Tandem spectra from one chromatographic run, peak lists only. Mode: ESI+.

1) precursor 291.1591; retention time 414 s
175.0753 : 5; 217.0855 : 28; 235.0961 : 100; 291.1581 : 26

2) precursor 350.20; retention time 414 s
202.1309 : 17; 206.0898 : 13; 213.0752 : 15; 218.1261 : 21; 225.0752 : 32; 226.0786 : 44; 236.1346 : 13; 244.1046 : 14; 244.1408 : 18; 246.1214 : 29
257.1165 : 13; 258.1197 : 39; 262.1166 : 19; 262.1493 : 26; 263.1258 : 20; 264.1298 : 34; 276.1306 : 56; 282.1418 : 14; 296.1718 : 26; 309.1500 : 12
314.1821 : 72; 332.1931 : 100

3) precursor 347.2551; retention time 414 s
217.0857 : 10; 217.1210 : 4; 221.0809 : 4; 223.0957 : 3; 235.0961 : 54; 235.1299 : 4; 259.1327 : 6; 261.1117 : 3; 279.1233 : 3; 291.1585 : 59
305.1366 : 2; 311.1638 : 3; 329.1719 : 3; 347.2551 : 100

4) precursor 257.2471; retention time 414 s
101.0599 : 16; 103.0757 : 100; 107.0860 : 18; 109.1016 : 25; 111.0806 : 16; 111.1169 : 5; 117.0910 : 39; 121.1013 : 20; 125.0962 : 12; 131.1066 : 14
135.1166 : 19; 145.1221 : 5; 149.1322 : 16; 153.1270 : 4; 159.1375 : 5; 163.1477 : 11; 167.1435 : 4; 173.1533 : 13; 187.1691 : 7; 201.1847 : 6
219.2110 : 5; 257.2455 : 37

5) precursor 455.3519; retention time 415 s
107.0858 : 10; 109.1013 : 16; 119.0858 : 9; 121.1013 : 15; 123.1169 : 12; 133.1011 : 10; 135.1168 : 9; 147.1165 : 6; 149.1322 : 16; 161.1325 : 7
183.1016 : 11; 187.1480 : 8; 191.1428 : 12; 231.2104 : 8; 255.2104 : 8; 269.2258 : 6; 299.1998 : 9; 323.2730 : 7; 325.2875 : 8; 395.3317 : 14
419.3304 : 18; 437.3408 : 100

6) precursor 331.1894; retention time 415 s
149.1324 : 21; 173.1325 : 15; 177.0547 : 12; 191.1426 : 12; 195.0652 : 14; 201.1271 : 52; 219.1367 : 12; 225.1270 : 9; 243.1004 : 11; 243.1372 : 47
245.1170 : 10; 253.1218 : 15; 257.1169 : 31; 261.1133 : 9; 261.1480 : 56; 267.1731 : 11; 271.1312 : 11; 275.1272 : 23; 285.1834 : 10; 295.1688 : 45
313.1793 : 100; 331.1869 : 39

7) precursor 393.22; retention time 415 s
255.0235 : 19; 307.1349 : 9; 309.1505 : 26; 311.1657 : 16; 327.1610 : 25; 329.1768 : 100; 347.1873 : 56; 365.1983 : 4

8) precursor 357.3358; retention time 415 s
107.0857 : 56; 109.1014 : 79; 111.0806 : 36; 111.1170 : 43; 121.1013 : 88; 123.1170 : 33; 125.0962 : 49; 135.1167 : 100; 139.1116 : 49; 149.1324 : 82
153.1273 : 43; 163.1480 : 59; 167.1430 : 34; 177.1637 : 41; 181.1583 : 22; 191.1786 : 30; 195.1737 : 17; 205.1953 : 22; 219.2100 : 16; 233.2265 : 17
303.3040 : 42; 321.3147 : 21

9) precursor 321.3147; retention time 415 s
107.0856 : 24; 109.1015 : 65; 111.0805 : 9; 111.1171 : 61; 121.1013 : 46; 123.1169 : 41; 125.1324 : 13; 135.1168 : 53; 137.1321 : 22; 149.1323 : 30
151.1479 : 12; 163.1479 : 24; 177.1637 : 21; 179.1789 : 4; 191.1790 : 10; 205.1949 : 9; 219.1007 : 4; 219.2101 : 7; 233.2260 : 6; 247.2425 : 3
303.3036 : 70; 321.3144 : 100

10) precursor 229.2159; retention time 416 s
101.0601 : 4; 103.0756 : 35; 109.1013 : 8; 117.0911 : 14; 131.1066 : 6; 201.1846 : 100; 219.1946 : 7

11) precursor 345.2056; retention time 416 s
149.1323 : 22; 173.1321 : 14; 191.0699 : 10; 191.1433 : 11; 201.1272 : 53; 205.0856 : 13; 209.0805 : 20; 219.1372 : 16; 237.1486 : 11; 243.1376 : 76
259.1319 : 9; 261.1480 : 76; 267.1374 : 10; 271.1325 : 24; 275.1271 : 15; 277.1427 : 11; 285.1482 : 17; 289.1427 : 41; 299.2006 : 11; 309.1841 : 36
327.1947 : 100; 345.2042 : 58

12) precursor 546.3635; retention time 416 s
177.0545 : 9; 179.0702 : 11; 195.0652 : 5; 205.0496 : 9; 207.0648 : 20; 223.0598 : 36; 233.0439 : 5; 241.0701 : 7; 251.0546 : 100; 269.0650 : 28
279.1219 : 11; 297.1330 : 7; 307.1167 : 8; 325.1276 : 7

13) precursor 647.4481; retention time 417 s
109.1019 : 7; 111.8762 : 7; 195.0991 : 77; 207.0987 : 94; 210.9292 : 7; 221.1145 : 83; 249.1099 : 17; 250.1166 : 100; 265.8038 : 8; 279.1191 : 28
301.2114 : 18; 318.6974 : 9; 319.2259 : 28; 331.1858 : 9; 349.2005 : 55; 351.2130 : 12; 446.4290 : 8; 629.4372 : 29

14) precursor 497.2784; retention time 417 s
217.0795 : 11; 289.1776 : 7; 297.2616 : 9; 307.0883 : 8; 308.0543 : 7; 380.9146 : 9; 441.2148 : 88; 479.3495 : 15; 497.2787 : 100

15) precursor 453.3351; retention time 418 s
107.0857 : 43; 109.1013 : 68; 119.0856 : 55; 121.1013 : 90; 123.1168 : 27; 133.1010 : 33; 135.1167 : 34; 147.1166 : 27; 161.1325 : 25; 163.1476 : 23
177.1637 : 23; 189.1636 : 29; 191.1790 : 26; 203.1793 : 96; 217.1949 : 24; 263.1624 : 20; 343.2253 : 16; 357.2414 : 44; 369.2410 : 17; 407.3306 : 17
435.3250 : 41; 453.3354 : 100

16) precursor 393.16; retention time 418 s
149.0232 : 16; 150.0268 : 13; 151.0286 : 8; 227.0292 : 5; 255.0237 : 94; 307.1352 : 9; 309.1505 : 25; 311.1659 : 16; 324.0941 : 6; 327.1611 : 29
329.1768 : 100; 347.1875 : 61; 365.1976 : 5; 375.1545 : 8; 393.1642 : 89

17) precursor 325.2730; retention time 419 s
107.0856 : 13; 109.1015 : 57; 119.0855 : 8; 121.1016 : 19; 123.1169 : 27; 127.1119 : 26; 133.1012 : 6; 135.1167 : 27; 137.1324 : 10; 147.1167 : 6
149.1323 : 10; 153.1271 : 17; 155.1428 : 12; 169.1221 : 100; 173.1328 : 6; 175.1118 : 8; 233.2260 : 6; 243.2108 : 6; 251.2369 : 8; 261.2206 : 8
279.2314 : 25; 307.1898 : 6

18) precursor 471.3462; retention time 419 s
107.0859 : 17; 109.1014 : 17; 111.0810 : 6; 119.0858 : 17; 121.1012 : 34; 123.1170 : 15; 133.1007 : 8; 135.1169 : 18; 137.1324 : 8; 147.1167 : 20
149.1319 : 17; 161.1325 : 27; 191.1793 : 15; 203.1792 : 25; 217.1945 : 8; 245.2268 : 5; 411.3250 : 15; 425.3393 : 21; 435.3249 : 20; 453.2350 : 5
453.3353 : 30; 471.3498 : 100

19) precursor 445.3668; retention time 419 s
105.0701 : 33; 107.0858 : 37; 109.1013 : 53; 119.0860 : 24; 121.1011 : 37; 123.0806 : 100; 123.1169 : 41; 133.1012 : 34; 135.1167 : 52; 145.1011 : 32
147.1172 : 45; 149.1323 : 37; 151.0753 : 41; 159.1166 : 24; 161.1325 : 37; 163.1480 : 28; 191.1059 : 60; 287.2002 : 48; 331.2997 : 22; 359.0280 : 33
409.3489 : 36; 427.3580 : 80

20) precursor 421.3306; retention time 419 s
107.0857 : 26; 109.1017 : 34; 111.1170 : 18; 119.0856 : 18; 121.1011 : 42; 123.1169 : 18; 135.1167 : 85; 149.1321 : 24; 163.1480 : 29; 177.1635 : 20
181.1217 : 17; 185.1321 : 25; 199.1484 : 30; 221.1532 : 23; 231.1378 : 20; 235.1689 : 42; 245.1539 : 29; 275.2730 : 100; 339.3040 : 22; 375.3257 : 58
385.3092 : 29; 403.3214 : 19

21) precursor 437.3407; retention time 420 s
107.0859 : 12; 109.1014 : 15; 119.0856 : 10; 121.1011 : 16; 123.1169 : 6; 133.1013 : 10; 135.1168 : 10; 137.1321 : 5; 147.1166 : 10; 159.1166 : 5
163.1478 : 5; 173.1321 : 12; 187.1476 : 6; 215.1792 : 5; 311.2729 : 100; 323.2727 : 5; 324.2809 : 21; 419.3318 : 12; 437.3437 : 77

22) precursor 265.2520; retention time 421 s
107.0858 : 24; 109.1014 : 51; 111.0809 : 10; 111.1171 : 35; 121.1013 : 57; 123.1168 : 26; 125.1325 : 6; 135.1168 : 55; 137.1322 : 14; 139.1115 : 8
149.1324 : 46; 151.1483 : 10; 163.1479 : 26; 165.1635 : 9; 167.0338 : 7; 177.1637 : 15; 191.0704 : 9; 191.1795 : 10; 209.0449 : 17; 209.0806 : 42
247.2417 : 70; 265.2521 : 100

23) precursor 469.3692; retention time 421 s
107.0858 : 11; 109.1014 : 43; 121.1012 : 13; 123.1169 : 36; 135.1168 : 16; 137.1324 : 100; 147.1166 : 10; 149.1324 : 15; 161.1323 : 11; 171.1165 : 14
173.1326 : 13; 185.1321 : 18; 187.1478 : 12; 199.1480 : 19; 201.1631 : 11; 211.1476 : 15; 213.1634 : 23; 239.1792 : 11; 241.1945 : 24; 253.1947 : 15
391.3351 : 30; 409.3456 : 24

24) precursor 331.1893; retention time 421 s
103.0392 : 18; 149.1324 : 20; 173.1322 : 16; 191.1435 : 10; 195.0648 : 16; 201.1269 : 42; 205.0857 : 9; 217.1222 : 10; 219.1376 : 12; 225.1273 : 9
243.1008 : 14; 243.1374 : 44; 245.1162 : 16; 253.1214 : 11; 257.1168 : 25; 261.1476 : 53; 271.1341 : 13; 275.1270 : 28; 285.1840 : 13; 295.1685 : 43
313.1791 : 100; 331.1861 : 55

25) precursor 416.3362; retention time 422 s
109.1015 : 15; 113.0599 : 4; 115.0756 : 8; 123.1169 : 7; 125.0598 : 100; 143.0702 : 62; 239.2366 : 16

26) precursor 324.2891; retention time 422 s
107.0858 : 36; 109.1014 : 44; 111.0806 : 26; 111.1170 : 30; 115.0754 : 15; 121.1013 : 56; 123.1168 : 25; 125.0960 : 37; 135.1167 : 80; 139.1116 : 44
149.1323 : 74; 153.1273 : 33; 163.1479 : 58; 167.1428 : 28; 177.1635 : 41; 181.1584 : 19; 191.1791 : 29; 195.1743 : 19; 205.1949 : 12; 209.1893 : 14
247.2416 : 100; 265.2520 : 51

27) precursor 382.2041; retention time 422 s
132.9954 : 9; 144.9953 : 8; 159.0108 : 9; 169.0318 : 13; 172.9900 : 26; 176.9853 : 42; 183.0474 : 13; 187.0059 : 63; 191.0007 : 100; 197.0631 : 18
201.0214 : 43; 205.0164 : 61; 211.0789 : 13; 215.0370 : 17; 219.0317 : 14; 225.0937 : 12; 227.0374 : 8; 241.0527 : 11; 257.0835 : 8; 337.1466 : 11
339.1628 : 21; 341.1768 : 13

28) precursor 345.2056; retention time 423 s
149.1323 : 22; 173.1322 : 16; 191.0703 : 11; 201.1271 : 49; 205.0859 : 11; 209.0803 : 25; 219.1019 : 9; 219.1369 : 15; 225.1264 : 11; 237.1479 : 10
243.1375 : 66; 259.1327 : 10; 261.1480 : 70; 267.1375 : 9; 271.1322 : 23; 275.1277 : 13; 277.1431 : 12; 285.1484 : 17; 289.1430 : 32; 309.1840 : 30
327.1947 : 100; 345.2049 : 56

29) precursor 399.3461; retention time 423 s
105.0701 : 8; 107.0860 : 7; 109.1014 : 59; 111.1169 : 14; 115.0755 : 97; 121.1014 : 9; 123.1167 : 28; 125.0597 : 100; 135.1167 : 12; 137.1324 : 12
143.0702 : 47; 147.1172 : 6; 149.1325 : 10; 159.1169 : 11; 381.1669 : 4; 381.3520 : 8

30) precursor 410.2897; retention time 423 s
105.0337 : 11; 149.0596 : 94; 227.2001 : 100

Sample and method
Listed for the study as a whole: Homo sapiens, Felis catus
MS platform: qExactive
Sample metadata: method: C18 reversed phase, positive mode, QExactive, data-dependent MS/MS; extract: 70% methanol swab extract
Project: Fermentation Festival Samples GNPS
Keywords: Fermentation
